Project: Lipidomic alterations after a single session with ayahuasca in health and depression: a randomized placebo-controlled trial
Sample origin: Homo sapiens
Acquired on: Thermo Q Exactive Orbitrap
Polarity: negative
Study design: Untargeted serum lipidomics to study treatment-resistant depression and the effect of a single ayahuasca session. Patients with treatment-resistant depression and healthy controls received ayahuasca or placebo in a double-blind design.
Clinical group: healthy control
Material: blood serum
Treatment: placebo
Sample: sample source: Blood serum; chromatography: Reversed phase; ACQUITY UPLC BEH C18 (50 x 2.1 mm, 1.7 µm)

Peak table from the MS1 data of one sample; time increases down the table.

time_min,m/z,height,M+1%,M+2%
7.02,480.3095,1.2e5,-,-
7.02,274.9622,9.2e4,-,-
7.02,530.3019,8.2e4,-,-
7.02,406.9363,7.4e4,-,-
7.02,475.2553,7.4e4,-,-
7.03,146.9720,1.4e5,-,-
7.03,299.1499,9.9e4,-,-
7.04,319.0339,9.3e4,-,-
7.05,215.1651,9.4e4,-,-
7.05,140.9863,9.0e4,-,-
7.05,428.9151,8.8e4,-,-
7.05,712.3353,8.5e4,-,-
7.05,347.8781,8.4e4,-,-
7.07,255.1238,8.7e4,-,-
7.07,157.0356,8.0e4,-,-
7.08,345.1554,8.0e4,-,-
7.09,393.2779,2.5e5,29,37
7.09,403.3067,1.3e5,-,-
7.09,141.0626,1.0e5,-,-
7.10,141.0610,1.3e5,-,-
7.10,146.9598,1.2e5,-,-
7.10,619.3005,8.5e4,-,-
7.12,117.0558,7.8e4,-,-
7.13,469.3116,8.1e4,-,-
7.14,146.9711,1.3e5,-,-
7.14,276.9314,1.0e5,-,-
7.14,356.9772,9.2e4,-,-
7.15,141.0260,7.9e4,-,-
7.17,146.9597,1.1e5,-,-
7.18,301.1658,8.3e4,-,-
7.18,183.0047,7.3e4,-,-
7.19,217.1081,7.3e4,-,-
7.20,300.2626,7.5e4,-,-
7.21,431.2282,7.2e4,-,-
7.23,141.0115,2.3e5,-,-
7.24,476.9848,9.9e4,-,-
7.24,364.9284,8.6e4,-,-
7.24,211.9313,7.6e4,-,-
7.24,319.0340,7.3e4,-,-
7.26,118.0411,1.0e5,-,-
7.26,410.1632,9.5e4,-,-
7.26,343.1761,7.9e4,-,-
7.26,237.9505,7.7e4,-,-
7.28,146.9721,1.4e5,-,-
7.28,140.9719,1.2e5,-,-
7.28,154.0146,8.6e4,-,-
7.28,176.9810,7.5e4,-,-
7.29,182.9886,7.4e4,-,-
7.29,123.0564,7.1e4,-,-
7.30,141.0115,2.4e5,-,-
7.30,146.9599,1.1e5,-,-
7.34,391.3159,9.0e4,-,-
7.34,331.1763,7.8e4,-,-
7.36,394.9810,7.8e4,-,-
7.37,139.0231,7.4e4,-,-
7.39,146.9598,1.1e5,-,-
7.39,171.0664,7.6e4,-,-
7.40,145.0870,9.5e4,-,-
7.40,211.9315,7.2e4,-,-
7.41,116.0798,7.6e4,-,-
7.41,223.7984,7.4e4,-,-
7.41,327.2541,7.2e4,-,-
7.42,385.9707,1.2e5,-,-
7.42,216.9185,1.1e5,-,-
7.42,275.0264,1.1e5,-,-
7.42,140.9734,1.0e5,-,-
7.42,318.0369,1.0e5,-,-
7.42,361.1870,7.7e4,-,-
7.42,206.9804,7.6e4,-,-
7.42,245.1035,7.5e4,-,-
7.44,420.3308,2.7e5,-,-
7.44,217.1081,1.1e5,-,-
7.44,407.2652,1.0e5,-,-
7.44,204.0264,8.9e4,-,-
7.44,470.2604,8.9e4,-,-
7.44,534.8202,8.5e4,-,-
7.44,301.1656,7.8e4,-,-
7.44,369.3009,7.6e4,-,-
7.45,353.0137,4.3e5,23,44
7.45,420.2969,2.8e5,-,-
7.45,591.2795,2.0e5,-,-
7.45,513.3027,1.3e5,-,-
7.45,445.2578,1.3e5,-,-
7.45,593.2771,1.1e5,-,-
7.45,319.0338,1.0e5,-,-
7.45,423.3844,8.0e4,-,-
7.45,333.1558,7.3e4,-,-
7.46,122.0329,1.1e5,-,-
7.46,381.0326,9.7e4,-,-
7.46,111.0201,9.3e4,-,-
7.46,510.3286,9.1e4,-,-
7.46,378.9850,9.1e4,-,-
7.46,215.1652,7.6e4,-,-
7.46,183.0047,7.5e4,-,-
7.47,282.9713,1.6e5,-,-
7.47,139.0071,8.8e4,-,-
7.47,418.2964,8.6e4,-,-
7.47,313.2387,7.3e4,-,-
7.49,178.9632,1.2e5,-,-
7.49,421.2996,1.0e5,-,-
